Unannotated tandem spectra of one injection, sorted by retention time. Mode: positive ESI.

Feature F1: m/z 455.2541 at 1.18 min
59.062	39
119.083	3
280.168	2
312.269	12
313.261	8
314.269	13
397.202	3
455.255	100

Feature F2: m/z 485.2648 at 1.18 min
59.063	15
71.063	52
88.112	23
89.058	11
89.115	16
119.083	3
133.067	5
133.087	16
177.105	6
193.001	8
274.241	35
313.275	17
321.114	11
327.208	8
328.198	22
381.131	18
392.747	6
425.118	19
443.221	6
443.241	5
468.363	100

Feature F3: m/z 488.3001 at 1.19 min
107.084	3
119.086	45
133.067	7
133.087	5
135.080	19
209.120	3
233.188	4
277.218	3
281.137	15
295.116	6
337.176	7
359.206	17
415.213	98
453.228	3
471.281	45
471.331	34
488.302	100

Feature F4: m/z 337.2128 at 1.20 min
59.062	100
133.065	8
159.118	3
187.111	4
337.212	82

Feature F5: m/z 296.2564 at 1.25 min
121.028	4
149.023	100
205.086	15
279.159	25

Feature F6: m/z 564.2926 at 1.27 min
119.086	11
129.054	3
133.064	41
279.124	36
395.182	10
413.197	100
491.162	5
503.104	4
547.275	71
564.295	79

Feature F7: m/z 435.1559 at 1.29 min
119.092	1
157.084	1
417.334	1
418.214	1
418.243	1
435.156	100

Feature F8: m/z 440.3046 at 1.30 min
174.127	100
278.946	3
299.256	5
347.249	83
423.333	13
423.357	5
425.285	11
440.304	68

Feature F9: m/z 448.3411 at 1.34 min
223.052	8
279.111	5
319.047	5
335.181	4
375.112	18
431.175	100
448.342	68

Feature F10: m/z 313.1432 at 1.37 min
55.057	3
91.054	68
121.026	7
149.022	100
175.146	4
205.083	32
253.186	3
296.198	5
313.146	50

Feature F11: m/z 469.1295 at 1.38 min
59.064	2
84.078	1
133.082	1
245.131	1
305.139	2
349.149	3
452.375	1
469.130	100

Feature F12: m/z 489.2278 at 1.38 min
59.062	23
105.073	1
119.085	8
120.087	5
135.080	3
136.081	1
281.135	1
282.139	1
375.118	1
391.342	1
392.340	4
415.217	2
416.186	1
416.216	8
431.202	1
472.271	18
489.226	100

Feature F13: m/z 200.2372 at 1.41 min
54.989	6
71.952	3
98.975	100
140.001	17
158.995	4
159.030	12
182.118	6
200.237	68

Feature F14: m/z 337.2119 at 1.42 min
59.063	100
119.083	4
187.112	4
320.251	7
337.214	80

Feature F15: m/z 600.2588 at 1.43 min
59.062	9
89.059	8
133.085	17
177.111	8
221.139	6
265.163	4
274.182	3
309.199	3
327.195	5
327.220	3
371.229	4
415.254	76
479.186	9
518.324	3
542.314	5
542.335	6
583.431	6
583.454	3
600.258	100

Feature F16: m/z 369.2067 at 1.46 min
107.085	2
119.086	54
133.065	3
135.077	2
202.127	3
235.127	2
249.112	2
267.165	9
268.165	27
286.173	2
287.129	2
301.141	2
327.084	2
328.189	5
352.251	2
369.204	100

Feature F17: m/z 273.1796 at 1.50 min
69.072	3
88.042	1
102.094	1
115.078	3
118.087	1
159.112	3
165.126	2
245.272	1
255.172	4
255.248	2
256.158	4
256.228	13
256.262	7
273.178	100

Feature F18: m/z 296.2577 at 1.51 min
121.028	4
149.024	100
205.085	19
279.159	24
296.259	4

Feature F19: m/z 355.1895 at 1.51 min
59.062	33
91.058	7
95.089	7
119.087	42
133.066	32
134.068	16
138.125	4
149.020	15
149.030	5
157.087	5
159.116	100
163.076	7
187.108	10
188.117	15
205.120	28
205.135	5
221.118	25
251.129	12
273.183	57
295.191	10
295.253	10
320.263	10
320.302	7
337.248	14
337.297	17
338.184	14
338.234	10
355.185	48

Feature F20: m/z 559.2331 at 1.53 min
223.051	4
279.112	3
335.175	3
430.085	6
486.145	16
542.203	100
559.229	21

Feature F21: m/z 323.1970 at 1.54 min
59.064	26
89.063	22
109.097	18
121.097	19
151.103	95
175.110	30
193.063	8
218.198	8
249.211	18
291.197	29
295.289	29
305.246	35
306.181	20
306.269	100

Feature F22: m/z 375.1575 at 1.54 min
59.064	3
133.066	4
141.069	9
142.076	32
157.101	64
173.057	72
225.086	35
256.233	9
293.178	100
315.168	30
317.177	18
334.206	11

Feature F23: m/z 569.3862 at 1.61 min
315.169	15
567.554	1
567.577	1
569.385	100

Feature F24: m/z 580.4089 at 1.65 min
184.072	35
504.340	4
522.355	100

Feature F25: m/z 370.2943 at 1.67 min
71.088	8
89.062	8
121.064	23
127.149	3
132.101	3
133.066	6
133.085	5
142.076	17
157.100	53
165.089	25
185.134	7
203.104	10
203.143	30
227.128	100
281.257	3
293.180	15
335.253	6
335.294	13
353.207	10
353.251	4
353.275	32
353.304	6
355.203	4
355.227	8
370.292	85

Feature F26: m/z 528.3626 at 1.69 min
131.008	1
289.267	1
339.289	15
345.296	5
431.182	1
468.168	1
469.289	25
492.243	1
528.363	100

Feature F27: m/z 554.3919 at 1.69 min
184.073	12
299.197	4
300.204	4
457.203	15
478.329	6
496.342	100
518.258	13
554.399	16

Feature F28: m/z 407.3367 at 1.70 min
59.066	4
89.058	5
89.067	4
95.088	7
133.082	11
155.009	14
184.068	8
239.147	37
293.182	10
294.182	13
308.154	10
319.137	3
348.268	7
366.187	11
389.299	7
390.267	11
407.331	100

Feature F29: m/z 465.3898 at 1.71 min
59.062	18
179.059	10
209.072	7
315.150	7
317.198	4
371.227	4
371.246	1
405.250	1
465.383	100

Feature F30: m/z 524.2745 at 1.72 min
124.998	4
184.072	100
185.074	43
186.077	25
463.212	3
483.169	15
506.348	12

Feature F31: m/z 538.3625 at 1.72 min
59.061	6
223.058	4
266.011	2
272.197	2
281.050	2
284.228	3
307.221	15
307.248	1
339.291	27
387.279	9
437.164	2
480.308	23
480.338	10
502.266	2
521.143	1
521.188	3
538.361	100

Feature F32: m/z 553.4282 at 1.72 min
59.062	4
299.196	58
339.293	4
426.740	4
432.190	8
457.194	3
493.162	2
493.236	8
493.253	3
493.370	3
495.317	2
536.320	8
553.429	100

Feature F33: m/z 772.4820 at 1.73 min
457.201	66
475.211	4
518.254	100
772.478	90

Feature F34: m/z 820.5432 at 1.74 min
133.087	3
184.070	2
457.222	2
485.254	4
485.272	6
541.350	3
544.337	51
560.310	3
566.325	3
759.324	7
759.421	5
802.502	8
820.536	100

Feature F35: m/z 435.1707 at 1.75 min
117.009	5
120.090	5
147.019	4
159.017	4
165.037	13
183.043	39
229.000	61
375.179	100
375.204	20
417.337	10
418.222	24
418.244	10

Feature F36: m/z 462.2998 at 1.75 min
223.045	13
271.203	5
279.120	9
322.032	5
333.082	3
335.185	6
343.196	6
378.095	5
389.134	32
402.157	5
402.232	9
406.145	9
427.308	8
429.081	3
434.168	6
445.117	5
445.192	100
445.298	4
462.294	20

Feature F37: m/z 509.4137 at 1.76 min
57.075	6
59.062	7
131.085	4
147.022	6
170.061	13
171.061	5
183.037	6
184.042	6
229.002	41
230.011	7
339.292	7
340.297	18
379.113	15
380.113	14
407.241	5
429.342	10
435.166	22
436.175	67
449.220	5
451.181	7
451.301	5
468.178	32
468.214	5
492.218	22
492.242	50
492.275	8
507.618	4
509.421	100

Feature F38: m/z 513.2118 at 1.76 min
89.060	8
133.086	15
134.088	7
177.111	8
221.138	3
250.984	12
327.201	40
328.206	43
453.174	4
457.153	100
496.392	32
513.212	57

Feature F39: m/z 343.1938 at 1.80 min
56.969	1
59.064	2
105.031	1
163.080	4
240.248	2
255.124	1
283.215	1
301.131	5
301.149	2
302.144	20
308.272	1
325.195	2
326.315	3
341.180	1
343.196	100

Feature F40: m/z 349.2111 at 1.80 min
119.083	1
132.081	1
133.082	1
146.093	2
149.024	1
160.108	1
174.126	6
175.131	12
176.132	6
220.120	1
221.130	2
235.153	1
236.147	4
251.190	1
254.906	1
296.936	1
307.185	1
308.151	2
308.179	1
314.145	1
314.276	1
314.924	1
331.943	1
332.170	1
349.210	100

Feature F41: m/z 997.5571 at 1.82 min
339.292	1
457.196	1
518.263	16
518.323	3
522.351	1
544.339	3
555.178	1
875.443	6
893.463	2
893.505	1
911.469	1
936.504	10
954.518	2
979.524	1
997.563	100

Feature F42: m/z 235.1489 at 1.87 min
57.072	6
179.106	11
189.070	7
190.077	4
202.072	3
204.096	4
205.099	36
219.118	7
220.124	100

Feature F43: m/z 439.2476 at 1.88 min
135.080	3
207.101	4
263.127	5
319.193	100
320.191	5
379.219	21
439.247	51

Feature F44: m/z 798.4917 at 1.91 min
457.200	68
475.211	3
518.251	85
737.440	12
798.495	100

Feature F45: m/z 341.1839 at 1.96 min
59.067	6
95.090	2
109.085	2
136.050	2
151.054	3
152.060	8
165.067	2
215.024	3
220.984	5
228.089	3
229.047	8
239.129	4
265.057	2
265.073	2
281.162	3
282.248	14
323.235	10
323.287	9
341.186	100

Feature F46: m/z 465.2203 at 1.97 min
117.008	6
119.084	15
147.018	5
167.063	4
176.023	5
195.040	7
197.073	10
213.052	17
220.125	35
223.150	24
235.146	100
237.156	12
237.170	16
259.010	26
281.109	32
283.043	3
283.061	10
283.180	5
293.186	7
313.145	10
319.204	7
321.245	7
331.144	46
331.164	16
405.197	6
405.309	14
448.213	6
448.238	23

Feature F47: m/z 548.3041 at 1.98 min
104.107	2
119.086	18
133.065	4
263.128	6
307.116	2
397.202	6
411.178	4
489.237	13
531.273	67
548.310	100

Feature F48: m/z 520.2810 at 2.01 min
283.109	3
313.119	22
369.178	4
447.193	37
503.253	100
520.285	16

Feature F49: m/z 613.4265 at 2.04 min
125.109	3
174.129	59
335.128	18
347.250	100
553.258	9
596.263	4
613.421	100

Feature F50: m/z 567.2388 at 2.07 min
59.062	12
507.148	1
525.233	1
526.240	16
567.235	100

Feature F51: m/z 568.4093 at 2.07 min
184.073	15
492.345	6
510.354	100

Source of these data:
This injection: method: QTOF positive mode; run type: pooled QC
Title: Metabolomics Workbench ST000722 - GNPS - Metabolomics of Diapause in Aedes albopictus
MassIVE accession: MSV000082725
